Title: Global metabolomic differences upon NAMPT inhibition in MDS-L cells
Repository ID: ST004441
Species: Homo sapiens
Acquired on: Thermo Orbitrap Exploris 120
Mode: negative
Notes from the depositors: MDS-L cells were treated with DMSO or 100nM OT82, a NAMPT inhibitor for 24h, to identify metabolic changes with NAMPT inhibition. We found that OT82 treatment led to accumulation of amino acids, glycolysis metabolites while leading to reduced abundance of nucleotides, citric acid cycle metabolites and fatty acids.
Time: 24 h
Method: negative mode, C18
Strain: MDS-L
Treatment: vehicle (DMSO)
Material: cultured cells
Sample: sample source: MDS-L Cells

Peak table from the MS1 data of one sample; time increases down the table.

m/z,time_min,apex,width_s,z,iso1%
97.041,0.05,1.0e5,2,-,-
109.041,0.05,5.9e4,3,-,-
97.041,0.07,1.0e5,2,-,-
124.040,0.08,7.6e4,6,-,-
143.035,0.10,2.8e4,8,-,-
118.016,0.11,2.8e4,4,-,-
166.994,0.13,7.7e4,29,-,-
114.934,0.16,8.7e4,25,-,-
112.986,0.17,1.1e5,2,-,-
124.040,0.18,8.5e4,6,-,-
109.041,0.18,7.0e4,6,-,-
97.041,0.20,9.3e4,1,-,-
97.041,0.23,1.1e5,2,-,-
84.991,0.23,7.1e4,31,-,-
113.036,0.25,7.6e4,2,-,-
121.030,0.28,1.1e5,14,-,-
109.041,0.28,5.7e4,4,-,-
97.041,0.28,1.0e5,3,-,-
124.040,0.28,7.7e4,1,-,-
118.016,0.28,2.9e4,6,-,-
94.030,0.29,3.2e4,14,-,-
124.040,0.31,7.8e4,5,-,-
94.981,0.33,1.3e5,20,-,-
97.041,0.33,9.3e4,4,-,-
112.986,0.33,1.2e5,19,-,-
116.973,0.34,1.0e5,16,-,-
118.016,0.34,2.8e4,7,-,-
121.030,0.34,1.0e5,3,-,-
121.030,0.42,9.8e4,3,-,-
126.905,0.42,8.2e4,1,-,-
143.035,0.42,3.2e4,3,-,-
97.041,0.43,1.0e5,7,-,-
124.040,0.44,8.0e4,7,-,-
121.030,0.44,9.9e4,2,-,-
94.030,0.44,3.0e4,4,-,-
109.041,0.47,5.7e4,2,-,-
126.905,0.47,8.6e4,4,-,-
85.004,0.50,8.1e4,2,-,-
109.041,0.52,6.1e4,3,-,-
94.030,0.52,3.2e4,4,-,-
78.959,0.53,1.2e5,1,-,-
621.929,0.53,2.9e4,2,-,-
562.906,0.53,2.8e4,2,-,-
325.065,0.54,7.6e4,2,-,-
316.890,0.54,3.2e4,3,-,-
527.971,0.54,4.7e4,3,-,-
633.127,0.55,1.0e5,2,1,21
333.029,0.55,8.7e4,3,-,-
342.044,0.55,5.4e4,3,-,-
649.091,0.55,3.7e4,1,-,-
628.056,0.55,3.6e4,2,-,-
196.023,0.55,2.9e4,1,-,-
655.109,0.55,2.9e4,1,-,-
273.966,0.55,3.3e5,1,-,-
232.940,0.55,1.4e5,1,-,-
287.982,0.55,1.2e5,1,-,-
115.040,0.55,9.5e4,25,-,-
587.030,0.55,6.0e4,1,-,-
558.064,0.55,5.5e4,2,-,-
246.955,0.55,4.6e4,1,-,-
324.042,0.55,3.0e4,2,-,-
424.977,0.55,3.0e4,2,-,-
504.943,0.55,3.0e4,2,-,-
184.955,0.55,2.8e4,1,-,-
148.033,0.55,2.7e4,2,-,-
403.008,0.56,2.1e5,1,-,-
306.067,0.56,1.7e5,4,2,26
216.854,0.56,1.5e5,2,-,-
419.988,0.56,1.2e5,1,-,-
97.041,0.56,1.1e5,3,-,-
334.026,0.56,5.6e4,2,-,-
667.064,0.56,4.2e4,2,1,40
156.030,0.56,3.4e4,2,-,-
289.961,0.56,2.8e4,2,-,-
296.820,0.56,2.7e5,1,-,-
226.030,0.56,2.5e5,5,-,-
401.051,0.56,2.1e5,3,-,-
164.957,0.56,2.1e5,1,-,-
268.916,0.56,1.3e5,1,-,-
86.025,0.56,1.3e5,16,-,-
121.030,0.56,1.1e5,8,-,-
72.009,0.56,9.4e4,3,-,-
290.966,0.56,7.3e4,3,-,-
475.097,0.56,5.3e4,1,-,-
289.068,0.56,3.5e4,2,-,-
452.082,0.56,3.4e4,2,-,-
146.963,0.56,2.8e4,12,-,-
210.029,0.56,2.7e4,2,-,-
178.973,0.56,3.4e5,2,-,-
230.530,0.56,3.1e5,4,-,-
254.959,0.56,2.6e5,1,-,-
418.030,0.56,1.9e5,2,-,-
213.908,0.56,1.2e5,1,-,-
212.910,0.56,1.0e5,1,-,-
240.943,0.56,1.0e5,2,-,-
434.864,0.56,9.1e4,2,-,-
159.528,0.56,9.0e4,3,-,-
236.948,0.56,8.3e4,1,-,-
517.965,0.56,8.1e4,1,-,-
336.887,0.56,7.8e4,2,-,-
500.985,0.56,6.1e4,1,-,-
216.919,0.56,5.7e4,2,-,-
274.904,0.56,5.7e4,1,-,-
536.069,0.56,5.2e4,2,-,-
238.981,0.56,3.7e4,1,-,-
614.144,0.56,3.4e4,2,-,-
194.901,0.57,2.6e5,4,-,-
198.893,0.57,1.6e5,3,-,-
124.040,0.57,9.6e4,6,-,-
294.872,0.57,5.1e4,1,-,-
600.861,0.57,4.3e4,1,-,-
326.021,0.57,4.1e4,2,-,-
608.079,0.57,4.0e4,2,-,-
146.035,0.57,6.1e4,24,-,-
143.035,0.57,3.6e4,5,-,-
135.895,0.58,3.6e5,2,-,-
418.039,0.58,2.1e5,4,-,-
486.919,0.58,1.2e5,4,-,-
630.818,0.58,1.2e5,2,-,-
368.999,0.58,1.1e5,3,-,-
113.036,0.58,1.0e5,18,-,-
323.029,0.58,6.9e4,1,-,-
192.959,0.58,6.0e4,1,-,-
842.736,0.58,5.5e4,1,-,-
353.004,0.58,5.1e4,2,-,-
535.037,0.58,4.7e4,1,-,-
566.051,0.58,2.4e5,6,-,-
85.004,0.58,1.3e5,6,-,-
102.020,0.58,9.5e4,1,-,-
66.010,0.58,7.5e4,31,-,-
84.009,0.58,7.1e4,2,-,-
304.079,0.58,5.3e4,2,-,-
709.122,0.59,3.4e5,4,1,18
178.884,0.59,2.8e5,3,-,-
512.823,0.59,2.6e5,2,-,-
268.937,0.59,1.6e5,4,-,-
72.993,0.59,1.4e5,2,-,-
240.051,0.59,1.3e5,2,-,-
173.009,0.59,1.1e5,3,-,-
316.910,0.59,9.5e4,1,-,-
165.019,0.59,9.2e4,4,-,-
318.424,0.59,7.0e4,2,-,-
216.051,0.59,6.7e4,2,-,-
350.870,0.59,5.6e4,2,-,-
302.533,0.59,3.5e5,4,-,-
388.944,0.59,3.2e5,2,-,-
706.813,0.59,2.3e5,4,-,-
325.520,0.59,2.3e5,4,-,-
137.892,0.59,1.0e5,3,-,-
232.902,0.59,9.3e4,3,-,-
205.035,0.59,9.0e4,2,-,-
236.903,0.59,9.0e4,2,-,-
288.839,0.59,8.4e4,1,-,-
584.896,0.59,7.3e4,2,-,-
269.436,0.60,2.4e5,2,-,-
428.856,0.60,1.6e5,4,-,-
212.981,0.60,8.3e4,2,-,-
230.991,0.60,1.7e5,4,-,-
98.966,0.60,1.5e5,4,-,-
219.051,0.60,1.1e5,3,-,-
126.905,0.60,9.9e4,7,-,-
129.019,0.61,3.8e5,4,-,-
266.968,0.61,3.4e5,4,-,-
98.956,0.61,3.2e5,4,-,-
286.076,0.61,2.6e5,2,-,-
175.025,0.61,2.5e5,4,-,-
308.978,0.61,2.4e5,4,-,-
173.010,0.61,2.2e5,4,-,-
483.965,0.61,2.1e5,2,-,-
120.032,0.61,1.7e5,4,-,-
282.963,0.61,1.6e5,3,-,-
250.973,0.61,1.5e5,4,-,-
500.972,0.61,1.5e5,4,-,-
652.046,0.61,1.0e5,2,-,-
286.033,0.61,1.0e5,3,-,-
128.960,0.61,9.6e4,2,-,-
288.448,0.61,2.7e5,2,-,-
782.807,0.61,2.6e5,2,-,-
163.025,0.61,1.8e5,4,-,-
722.778,0.61,3.0e5,2,-,-
613.140,0.61,2.2e5,3,-,-
242.080,0.61,2.1e5,2,-,-
254.913,0.61,1.9e5,4,-,-
272.018,0.61,1.8e5,4,-,-
417.021,0.61,1.7e5,3,-,-
433.942,0.62,3.1e5,2,-,-
356.999,0.62,2.4e5,4,-,-
387.010,0.62,2.3e5,4,-,-
629.896,0.62,2.2e5,3,-,-
71.014,0.62,2.1e5,4,-,-
186.965,0.62,1.8e5,3,-,-
201.071,0.62,1.6e5,2,-,-
414.886,0.62,1.6e5,3,-,-
867.896,0.62,1.4e5,2,-,-
333.059,0.62,3.7e5,4,-,-
608.836,0.62,3.6e5,4,-,-
286.843,0.62,2.9e5,2,-,-
392.905,0.62,2.1e5,2,-,-
425.081,0.62,1.7e5,4,-,-
88.040,0.62,1.7e5,4,-,-
